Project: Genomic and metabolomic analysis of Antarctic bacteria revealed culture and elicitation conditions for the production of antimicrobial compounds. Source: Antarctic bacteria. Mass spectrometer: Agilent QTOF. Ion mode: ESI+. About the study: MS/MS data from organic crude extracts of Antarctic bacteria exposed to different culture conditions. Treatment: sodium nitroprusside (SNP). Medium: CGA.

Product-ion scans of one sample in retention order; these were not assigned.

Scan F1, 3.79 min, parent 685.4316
mz	relative abundance [%]
685.439	100
685.623	1
685.886	1

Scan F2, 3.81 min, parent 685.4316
mz	relative abundance [%]
685.439	100
685.586	1

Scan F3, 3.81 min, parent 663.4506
mz	relative abundance [%]
57.070	22
327.077	5
383.137	21
439.205	47
440.206	20
495.266	100
496.270	35
551.325	17
552.328	6

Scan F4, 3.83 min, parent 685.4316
mz	relative abundance [%]
588.504	1
685.436	100

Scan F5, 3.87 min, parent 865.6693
mz	relative abundance [%]
287.147	2
505.447	1
653.521	3
749.603	2
752.616	1
807.644	1
808.650	1
860.680	1
865.672	100

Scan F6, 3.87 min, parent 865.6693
mz	relative abundance [%]
87.041	4
283.258	2
287.155	7
287.209	1
288.173	5
288.221	1
299.158	1
299.205	1
317.167	2
421.299	1
478.395	5
505.429	4
518.423	5
654.529	3
747.607	11
747.748	1
748.636	8
752.587	2
797.658	3
865.673	100

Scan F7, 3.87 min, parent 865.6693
mz	relative abundance [%]
90.975	17
104.994	25
116.989	8
120.990	8
134.999	15
216.944	5
287.154	5
288.151	5
311.289	3
317.173	3
607.524	4
609.452	6
623.229	6
640.197	7
653.512	8
695.479	4
707.141	4
726.617	5
735.573	7
752.568	4
753.580	14
865.671	100

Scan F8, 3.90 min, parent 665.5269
mz	relative abundance [%]
316.200	1
345.962	1
367.149	1
497.804	1
498.290	1
553.353	1
574.012	1
608.391	1
609.391	1
652.171	1
665.531	100

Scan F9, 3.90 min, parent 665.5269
mz	relative abundance [%]
62.983	3
75.040	2
96.090	1
99.079	3
111.046	2
149.093	1
189.009	2
191.073	3
251.046	1
252.055	2
311.288	1
317.166	2
383.135	1
439.196	2
485.362	1
496.278	3
497.274	6
498.288	3
553.330	4
663.032	2
665.529	100

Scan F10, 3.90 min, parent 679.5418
mz	relative abundance [%]
479.173	1
567.302	5
623.433	1
676.940	1
677.318	1
677.975	1
679.546	100

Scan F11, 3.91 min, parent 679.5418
mz	relative abundance [%]
87.047	5
243.103	2
267.266	4
274.882	3
294.184	11
353.208	1
447.441	4
510.324	1
512.978	1
567.314	1
614.512	2
677.687	2
679.546	100

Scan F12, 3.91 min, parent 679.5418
mz	relative abundance [%]
57.067	22
64.981	9
115.083	4
167.138	19
352.254	4
397.252	6
409.285	10
440.202	18
637.777	1
665.072	2
676.697	4
677.417	6
679.548	100

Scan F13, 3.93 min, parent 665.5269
mz	relative abundance [%]
175.901	1
301.150	1
497.265	1
663.414	1
665.531	100

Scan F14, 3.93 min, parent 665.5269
mz	relative abundance [%]
73.024	1
539.517	1
554.329	1
608.390	1
609.388	2
639.543	1
661.466	1
662.845	1
665.532	100

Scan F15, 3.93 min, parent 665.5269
mz	relative abundance [%]
90.974	3
97.103	3
123.119	1
125.022	1
169.079	1
240.243	3
297.959	1
327.084	1
341.017	1
383.132	2
385.148	1
399.100	3
399.275	3
409.289	2
496.259	2
497.268	2
553.318	1
623.299	1
641.625	1
661.741	1
662.694	1
665.528	100

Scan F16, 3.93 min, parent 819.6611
mz	relative abundance [%]
752.578	2
785.447	1
794.670	1
815.303	1
816.279	1
819.669	100

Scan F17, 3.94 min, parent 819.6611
mz	relative abundance [%]
242.283	3
443.887	2
537.478	1
570.467	1
581.579	1
589.437	1
686.039	1
741.446	2
752.430	2
776.981	2
784.817	1
815.450	1
816.881	1
816.961	1
817.070	1
819.666	100

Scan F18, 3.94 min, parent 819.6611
mz	relative abundance [%]
57.068	3
133.098	1
149.951	1
153.127	1
242.282	1
259.160	2
312.283	1
324.057	1
340.128	4
385.220	3
385.236	2
386.221	1
428.128	1
441.276	2
580.088	2
635.500	2
711.678	1
814.926	2
816.234	1
816.724	1
817.287	1
819.667	100

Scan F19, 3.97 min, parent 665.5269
mz	relative abundance [%]
102.123	11
130.164	8
583.589	7
648.149	3
663.637	4
665.525	100

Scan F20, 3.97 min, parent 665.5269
mz	relative abundance [%]
59.057	21
60.080	9
98.094	4
115.075	9
196.086	34
283.256	18
401.745	8
413.410	10
440.223	8
476.203	5
533.134	12
579.380	2
609.381	15
622.639	5
630.614	9
648.520	11
665.532	100

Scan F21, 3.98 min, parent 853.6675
mz	relative abundance [%]
739.102	1
797.722	4
809.702	2
850.381	1
853.676	100

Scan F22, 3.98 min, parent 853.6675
mz	relative abundance [%]
552.500	10
564.502	14
702.474	16
741.577	6
788.497	12
795.626	4
847.473	7
849.115	1
853.673	100

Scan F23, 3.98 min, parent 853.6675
mz	relative abundance [%]
97.100	16
118.093	10
243.843	7
285.159	4
304.234	7
336.213	11
388.029	8
439.882	5
485.803	5
533.318	17
563.508	4
574.497	6
641.546	6
666.929	4
740.620	7
741.600	8
764.558	11
781.636	9
841.486	15
853.667	100
